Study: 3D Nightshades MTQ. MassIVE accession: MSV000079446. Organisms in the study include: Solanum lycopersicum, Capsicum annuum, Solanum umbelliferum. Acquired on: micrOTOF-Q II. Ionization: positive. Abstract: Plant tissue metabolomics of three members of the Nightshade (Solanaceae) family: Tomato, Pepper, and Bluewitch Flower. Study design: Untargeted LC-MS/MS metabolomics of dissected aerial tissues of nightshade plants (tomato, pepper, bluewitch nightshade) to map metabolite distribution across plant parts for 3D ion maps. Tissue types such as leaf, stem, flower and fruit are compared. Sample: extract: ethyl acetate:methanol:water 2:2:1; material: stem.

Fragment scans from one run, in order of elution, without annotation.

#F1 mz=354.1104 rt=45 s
medium at m/z 111.0246,127.0374,145.0270,155.0188,161.0275,185.0216,215.0411,275.0597.
large at m/z 163.0369,245.0460.

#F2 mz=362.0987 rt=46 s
small at m/z 145.0376,187.0410,219.0117,263.0596.
medium at m/z 127.0378,177.0031,185.0384,261.0227,279.0388.
large at m/z 203.0519.

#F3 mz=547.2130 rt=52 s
small at m/z 144.0821,159.0839,205.0973.
medium at m/z 146.0583,189.0721.
large at m/z 188.0701.

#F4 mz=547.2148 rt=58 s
small at m/z 159.0900,205.0948,261.0265.
medium at m/z 146.0591,189.0688.
large at m/z 188.0695.

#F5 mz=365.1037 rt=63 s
small at m/z 118.0696,204.0574,321.0515.
medium at m/z 120.0799,128.0163,163.0387,219.0184,261.0271.
large at m/z 203.0515,365.1032.

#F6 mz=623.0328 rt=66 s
medium at m/z 331.9544,413.9771,455.9818,475.9911,541.0076,558.0134.
large at m/z 393.9683,477.9885,540.0030,623.0287.

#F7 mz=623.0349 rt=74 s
medium at m/z 331.9520,393.9698,413.9745,415.9694,455.9878,475.9909.
large at m/z 477.9869,540.0050,558.0155,623.0294.

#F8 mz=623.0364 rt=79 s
medium at m/z 331.9548,351.9586,393.9677,415.9708,455.9835,475.9898,558.0176.
large at m/z 477.9852,540.0049,623.0314.

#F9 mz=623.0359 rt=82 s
medium at m/z 289.9458,351.9591,393.9710,413.9754,455.9886,475.9921,477.9880,558.0154.
large at m/z 540.0052,623.0352.

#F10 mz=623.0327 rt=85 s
medium at m/z 331.9537,351.9575,393.9729,413.9764,455.9891,475.9961,558.0179.
large at m/z 477.9904,540.0062,623.0330.

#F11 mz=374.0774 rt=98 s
medium at m/z 117.0344,142.9999,145.0260,221.0312,231.0226,237.0058,341.0604,359.0649.
large at m/z 163.0381,273.0180.

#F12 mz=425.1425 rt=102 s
small at m/z 150.0739,219.0135.
medium at m/z 261.0295,303.0584,304.0524,340.9948,359.0117,377.0114,395.0291.
large at m/z 425.1423.

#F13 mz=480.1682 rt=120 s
medium at m/z 147.0466,149.0612,161.0607,193.0848,263.1100,279.0979.
large at m/z 119.0478,137.0616,151.0713,309.1129.

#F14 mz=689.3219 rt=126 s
small at m/z 165.0521,293.1798,590.2474,663.3264.
medium at m/z 222.1115,662.3260.
large at m/z 661.3211,689.3152.

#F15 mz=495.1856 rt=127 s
medium at m/z 147.0372,162.0668,177.0532,245.0595,290.0555,325.1140,336.1180,409.1795,451.1877.
large at m/z 289.0505.

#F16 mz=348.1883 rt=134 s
medium at m/z 123.0442,124.0469,222.1114,223.1175,241.1204,293.1801,304.0522,305.0523,340.9964.
large at m/z 303.0440.

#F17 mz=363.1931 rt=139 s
medium at m/z 124.0463,129.1405,203.0556,252.1227,294.1823,323.1924.
large at m/z 123.0448,153.0522,222.1124,293.1857.

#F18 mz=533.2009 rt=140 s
medium at m/z 97.0271,112.0746,281.1185,309.1150,321.1033,456.1979,457.2070.
large at m/z 526.7595,527.2595,527.7606.

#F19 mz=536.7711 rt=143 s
medium at m/z 456.1995,456.7047,457.7101,528.2668,528.7642,536.7739.
large at m/z 457.2056,526.7575,527.2600,527.7612.

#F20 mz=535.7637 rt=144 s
small at m/z 456.7018,529.2687.
medium at m/z 456.1995,457.2057,457.7079,528.7656.
large at m/z 526.7568,527.2584,527.7634,528.2655.

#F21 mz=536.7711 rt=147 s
small at m/z 457.7090,526.7568,529.2694.
medium at m/z 457.2063,528.7667.
large at m/z 527.7662,528.2671.

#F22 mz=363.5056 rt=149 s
large at m/z 161.1292,191.0429,201.0090,203.0480,219.0147,237.0237,255.2111,257.0535,261.0265,308.0751.

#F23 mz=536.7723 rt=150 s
small at m/z 456.1985,526.7552,529.2653.
medium at m/z 458.2077,528.7659,536.7680.
large at m/z 457.2057,457.7086,527.7635,528.2651.

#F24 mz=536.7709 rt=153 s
small at m/z 161.1313,456.1957,526.7592.
medium at m/z 458.2090,528.7636,536.7683.
large at m/z 457.2066,457.7073,527.7652,528.2661.

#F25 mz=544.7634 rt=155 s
medium at m/z 255.2062,458.2075,526.7589.
large at m/z 457.2059,457.7020,527.7676,528.2677,535.7592,542.7663,543.1818.

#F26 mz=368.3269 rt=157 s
small at m/z 368.3223.
medium at m/z 281.2283,351.3000.
large at m/z 280.2254.

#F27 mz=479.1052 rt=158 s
medium at m/z 109.0305,287.0620,289.0473,303.0452,317.0627,393.1889,413.0690,416.3500,436.1947.
large at m/z 435.1951.

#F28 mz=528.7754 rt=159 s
small at m/z 161.1321,416.3509,417.3546,457.2062,457.7069,458.2072,519.7658,520.2621,520.7632.
large at m/z 528.7744.

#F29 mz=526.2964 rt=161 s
medium at m/z 457.7033,520.7556.
large at m/z 127.0381,416.3501,417.3512,428.3584,432.3447,457.2045,519.7728,520.2625.

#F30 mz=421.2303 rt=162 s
small at m/z 106.0304,269.0846,414.3240.
medium at m/z 124.0395,268.0790,341.2103,413.3217.
large at m/z 340.2004,340.7023,412.3203.

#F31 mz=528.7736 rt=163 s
small at m/z 126.1263,161.1308,416.3484,457.2033,457.7087,519.7733,520.2620,520.7665,526.7644.
large at m/z 528.7727.

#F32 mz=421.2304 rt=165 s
small at m/z 106.0270.
medium at m/z 268.0798,341.2074,341.7040,413.3241,414.3328.
large at m/z 124.0378,340.2006,340.7014,412.3192.

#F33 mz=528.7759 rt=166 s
small at m/z 414.3294,416.3439,457.2008,457.7144,519.7628,520.2634,520.7608.
medium at m/z 526.7582,527.2565.
large at m/z 528.7703.

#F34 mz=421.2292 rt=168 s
medium at m/z 268.0808,413.3245,415.3358.
large at m/z 124.0391,340.2008,340.7053,341.2068,341.7100,412.3209,414.3357.

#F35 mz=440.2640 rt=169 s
medium at m/z 91.0534,93.0708,144.0978,246.1319,288.1450,307.1553,397.1774,414.3346,415.3447.
large at m/z 306.1530.

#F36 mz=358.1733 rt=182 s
large at m/z 161.1317,219.0141,237.0242,242.0565,248.0552,255.2124,257.0623,261.0296,273.2234,279.0378.

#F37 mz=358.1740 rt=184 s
large at m/z 161.1323,182.0354,191.0381,201.0061,219.0179,237.0275,255.2100,256.2152,263.0595,279.0415.

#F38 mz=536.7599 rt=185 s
medium at m/z 138.1266,147.1179,255.2124,469.7584.
large at m/z 457.2090,457.7080,526.7777,527.2696,527.7701,534.7750.

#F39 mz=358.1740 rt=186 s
large at m/z 112.1139,161.1329,219.0178,237.0222,242.0512,248.0656,255.2145,261.0240,263.0611,273.2101.

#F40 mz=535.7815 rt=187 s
small at m/z 161.1336,255.2098,430.3662,431.3731,457.2077,457.7121,526.7766,527.2725,527.7725.
large at m/z 535.7822.

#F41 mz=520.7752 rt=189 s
small at m/z 115.0402,255.2090,417.3508,449.2119,449.7114,511.7750,512.2698,512.7604.
medium at m/z 416.3520.
large at m/z 520.7737.

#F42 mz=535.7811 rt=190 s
small at m/z 137.0593,255.2137,457.2069,470.7247,526.7725,527.2651,527.7723,528.2695,528.7774.
large at m/z 535.7785.

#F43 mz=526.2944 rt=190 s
medium at m/z 126.1257,161.1295,417.3532,430.3616,520.7669.
large at m/z 416.3492,457.2087,457.7097,519.7668,520.2622.

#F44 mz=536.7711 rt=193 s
small at m/z 145.0483,297.1104,519.7762,527.2700,534.7732.
medium at m/z 457.1999,457.7131,527.7617,528.2623.
large at m/z 536.7718.

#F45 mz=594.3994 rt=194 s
medium at m/z 127.0444,255.2120,256.2151,295.1618,435.2501,528.7622,576.3878,577.3976,594.3956.
large at m/z 592.4215.

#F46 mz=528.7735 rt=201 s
small at m/z 161.1333,416.3515,456.1943,457.2079,457.7054,458.2055,519.7684,520.2595,520.7622.
large at m/z 528.7731.

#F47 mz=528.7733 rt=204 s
small at m/z 161.1320,416.3473,456.2048,457.2069,457.7086,458.2034,519.7724,520.2614,520.7670.
large at m/z 528.7720.

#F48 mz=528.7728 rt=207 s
small at m/z 255.2125,416.3552,456.1983,457.2098,457.7107,458.7165,519.7643,520.2652,520.7631.
large at m/z 528.7731.

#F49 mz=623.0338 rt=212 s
medium at m/z 331.9547,393.9708,413.9785,415.9724,455.9891,475.9902,558.0161.
large at m/z 477.9879,540.0038,623.0298.

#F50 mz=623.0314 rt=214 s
medium at m/z 289.9412,331.9514,393.9680,413.9751,455.9867,475.9909,477.9892.
large at m/z 540.0038,558.0190,623.0313.

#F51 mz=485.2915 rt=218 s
medium at m/z 225.1406,338.2502,358.1536,393.7603,413.2853,414.2904,448.3166,470.2813.
large at m/z 337.2467,412.2827.

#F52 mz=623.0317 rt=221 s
medium at m/z 245.9445,331.9525,393.9672,413.9714,455.9871,475.9926.
large at m/z 477.9850,540.0043,558.0159,623.0316.

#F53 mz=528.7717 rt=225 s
small at m/z 127.0376,416.3550,457.2090,457.7054,461.7378,518.7585,519.7640,520.2659,520.7693.
large at m/z 528.7740.

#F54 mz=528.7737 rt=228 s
small at m/z 124.1134,126.1266,416.3551,457.6993,458.2029,519.7756,520.2585,520.7703.
medium at m/z 457.2068.
large at m/z 528.7720.

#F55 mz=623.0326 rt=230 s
medium at m/z 289.9450,331.9506,393.9692,413.9780,455.9860,475.9946.
large at m/z 477.9864,540.0039,558.0123,623.0302.

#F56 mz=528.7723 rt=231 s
small at m/z 147.1130,161.1318,456.2104,457.7130,458.2156,519.7628,520.2701,520.7593.
medium at m/z 457.2033.
large at m/z 528.7733.

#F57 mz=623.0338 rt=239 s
medium at m/z 289.9406,331.9552,393.9711,413.9741,455.9901,475.9938,558.0150.
large at m/z 477.9836,540.0050,623.0319.

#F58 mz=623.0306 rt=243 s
medium at m/z 289.9421,331.9554,393.9669,413.9743,415.9705,475.9927,477.9833.
large at m/z 540.0042,558.0133,623.0301.

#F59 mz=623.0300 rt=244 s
medium at m/z 289.9432,331.9550,393.9661,413.9707,455.9871,475.9926,477.9872,558.0174.
large at m/z 540.0018,623.0306.

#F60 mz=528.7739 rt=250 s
small at m/z 107.0892,161.1293,255.2150,416.3605,457.7072,519.7719,520.2562,520.7546.
medium at m/z 457.2117.
large at m/z 528.7729.
